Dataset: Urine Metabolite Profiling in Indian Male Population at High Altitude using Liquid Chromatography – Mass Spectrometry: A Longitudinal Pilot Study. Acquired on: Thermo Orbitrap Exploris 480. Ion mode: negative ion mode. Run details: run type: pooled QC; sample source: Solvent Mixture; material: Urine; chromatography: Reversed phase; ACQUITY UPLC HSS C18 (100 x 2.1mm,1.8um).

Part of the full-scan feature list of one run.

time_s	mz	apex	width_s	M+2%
450	304.1577	7.5e6	4	-
450	517.2998	7.3e6	7	-
450	689.3368	6.9e6	4	-
450	273.0758	6.5e6	3	-
450	475.2167	6.0e6	5	-
450	379.1205	5.9e6	15	-
450	677.3366	5.8e6	5	-
450	273.1333	5.8e6	5	-
450	277.0200	5.5e6	6	-
450	365.1413	5.4e6	5	-
450	321.1808	5.4e6	6	-
450	237.0323	5.2e6	12	-
450	329.1958	5.1e6	8	-
450	357.1541	5.0e6	8	-
450	169.1228	4.8e6	5	-
450	331.2114	4.5e6	4	-
450	369.1726	4.3e6	7	-
450	430.2064	4.3e6	5	-
450	266.0349	4.0e6	14	-
450	275.0044	3.2e6	6	-
450	547.2741	2.8e6	5	-
450	429.2477	2.4e6	23	-
450	329.2321	2.2e6	4	-
450	267.0429	2.1e6	10	-
451	239.1280	8.6e6	7	-
451	611.3414	3.9e6	4	-
451	351.1799	3.8e6	12	-
451	525.2321	2.7e6	19	-
451	397.2216	2.4e6	18	-
451	687.3573	2.2e6	5	-
451	287.1853	2.2e6	11	-
451	769.3624	2.2e6	5	-
451	453.2112	2.1e6	7	-
452	215.1280	1.0e7	5	-
452	809.4300	9.9e6	4	-
452	419.2633	8.4e6	9	-
452	297.9338	7.1e6	4	-
452	927.4928	6.2e6	8	-
452	299.9309	5.2e6	4	-
452	353.1591	5.0e6	18	-
452	325.2009	4.6e6	38	-
452	539.2841	4.6e6	5	-
452	345.1364	3.2e6	4	-
452	263.1278	3.2e6	7	-
452	346.1678	2.3e6	8	-
452	537.1419	2.1e6	5	-
452	395.1154	2.1e6	45	-
452	374.1626	1.8e6	15	-
452	415.2143	1.8e6	8	-
453	226.1440	1.6e7	5	-
453	861.3728	1.0e7	4	-
453	883.4662	9.7e6	5	-
453	267.1228	6.0e6	7	-
453	797.4300	5.7e6	5	-
453	214.1440	3.3e6	4	-
453	289.0378	2.8e6	7	-
454	463.2531	9.6e6	10	-
454	297.1808	7.5e6	4	-
454	384.1834	7.1e6	4	-
454	893.4511	7.1e6	4	-
454	877.3680	6.5e6	3	-
454	755.3472	6.0e6	7	-
454	431.1364	5.9e6	6	-
454	827.4041	5.0e6	9	-
454	101.0464	4.1e6	4	-
454	103.5012	3.9e6	4	-
454	789.3160	3.9e6	5	-
454	897.4453	3.2e6	6	-
454	372.1472	2.8e6	9	-
454	362.1628	2.4e6	22	-
454	315.0897	2.3e6	18	-
455	501.2238	1.5e7	5	39
455	287.1489	1.2e7	5	-
455	879.4723	9.2e6	4	-
455	695.3082	6.6e6	4	-
455	895.4656	5.5e6	5	-
455	860.4228	5.3e6	4	-
455	899.4616	5.2e6	4	-
455	811.4455	4.7e6	6	-
455	226.3897	4.6e6	17	-
455	673.2149	3.8e6	5	-
455	368.1522	3.2e6	5	-
455	953.5083	3.0e6	6	-
455	799.4461	2.8e6	6	-
455	519.2791	1.9e6	19	-
455	357.2268	1.9e6	25	-
456	162.0224	8.2e6	5	-
456	394.1677	8.2e6	5	-
456	855.4348	6.1e6	4	-
456	715.3157	5.1e6	5	-
456	813.3159	4.5e6	6	-
456	295.1175	4.3e6	6	-
456	375.1467	4.0e6	9	-
456	267.1591	3.7e6	6	-
456	624.2285	3.5e6	4	-
456	400.1782	3.3e6	4	-
456	833.3415	3.0e6	5	-
456	857.3780	2.9e6	5	-
456	783.3782	2.5e6	11	-
456	149.0966	2.2e6	7	-
456	112.0514	2.0e6	133	-
457	607.3465	8.1e6	8	-
457	350.0689	7.8e6	6	-
457	417.2476	4.6e6	8	-
457	358.1678	4.4e6	7	-
457	251.0373	4.4e6	10	-
457	739.3159	4.1e6	4	-
457	353.1955	4.0e6	17	-
457	355.2111	3.7e6	22	-
457	298.1649	3.5e6	5	-
457	715.3521	2.9e6	5	-
457	449.2374	2.8e6	7	-
457	599.2148	2.3e6	5	-
457	703.3524	2.3e6	7	-
457	499.2530	2.1e6	25	-
457	799.3726	2.0e6	6	-
457	355.1570	2.0e6	4	-
457	379.1747	1.8e6	15	-
458	457.2061	1.6e7	13	-
458	621.3257	5.4e6	4	-
458	339.1435	3.7e6	4	-
458	209.1175	2.4e6	9	-
458	463.2321	2.0e6	11	-
458	377.2165	2.0e6	18	-
459	183.1383	1.1e7	5	-
459	448.3050	8.3e6	3	-
459	234.1126	8.0e6	3	-
459	427.1778	7.8e6	6	-
459	387.1645	7.5e6	5	-
459	639.2458	7.2e6	5	-
459	779.3469	5.6e6	5	-
459	821.3940	4.5e6	4	-
459	781.3631	4.5e6	5	-
459	355.2475	4.4e6	6	-
459	505.2636	1.9e6	8	-
460	819.3781	1.5e7	4	-
460	425.1801	1.4e7	6	-
460	445.2062	1.3e7	12	-
460	311.1964	8.3e6	4	-
460	215.1280	7.5e6	4	-
460	767.3835	5.5e6	4	-
460	439.1956	5.5e6	4	-
460	755.3834	5.1e6	5	-
460	433.2425	4.8e6	16	-
460	236.0245	4.3e6	44	-
460	323.1963	2.8e6	4	-
460	835.3723	2.0e6	7	-
460	207.1382	1.9e6	10	-
461	823.4095	1.1e7	4	16
461	285.1696	1.0e7	9	-
461	391.1748	7.8e6	5	-
461	257.1749	7.4e6	4	-
461	349.2006	5.6e6	5	-
461	364.1784	5.1e6	9	-
461	319.1751	5.0e6	5	-
461	229.0349	4.1e6	40	-
461	509.2374	4.0e6	5	-
461	334.1941	3.5e6	13	-
461	272.1316	2.9e6	3	-
461	519.3154	2.3e6	6	-
461	311.1489	2.2e6	6	-
461	307.1176	1.9e6	5	-
462	827.4409	1.2e7	4	-
462	229.1436	1.2e7	5	-
462	347.1697	6.6e6	6	-
462	903.4928	5.8e6	3	-
462	381.1540	4.2e6	6	-
462	493.2424	3.6e6	7	-
462	782.3149	2.6e6	3	-
462	299.1489	2.5e6	5	-
462	412.1784	1.9e6	4	-
463	302.1420	7.1e6	6	-
463	807.4144	7.0e6	4	-
463	367.2111	6.7e6	16	-
463	299.1853	6.4e6	23	-
463	499.2893	5.0e6	4	-
463	467.2632	4.8e6	5	-
463	376.1784	4.8e6	7	-
463	771.4145	4.3e6	6	-
463	515.2843	3.8e6	8	-
463	785.3942	3.7e6	4	-
463	429.1667	2.8e6	6	-
463	449.1930	2.6e6	5	-
464	447.2218	9.4e6	6	-
464	297.1696	8.8e6	20	-
464	332.1525	7.1e6	5	-
464	365.1954	6.6e6	10	-
464	314.1962	4.7e6	6	-
464	371.2423	4.4e6	22	-
464	751.3887	3.2e6	4	-
464	739.3887	2.7e6	4	-
464	765.3678	2.2e6	7	-
465	464.9712	8.4e6	4	-
465	462.9742	8.1e6	4	-
465	369.1903	7.9e6	12	21
465	273.1697	6.8e6	5	-
465	237.0323	4.9e6	46	-
465	433.2789	3.9e6	9	-
465	497.2374	3.0e6	8	-
465	356.1524	3.0e6	6	-
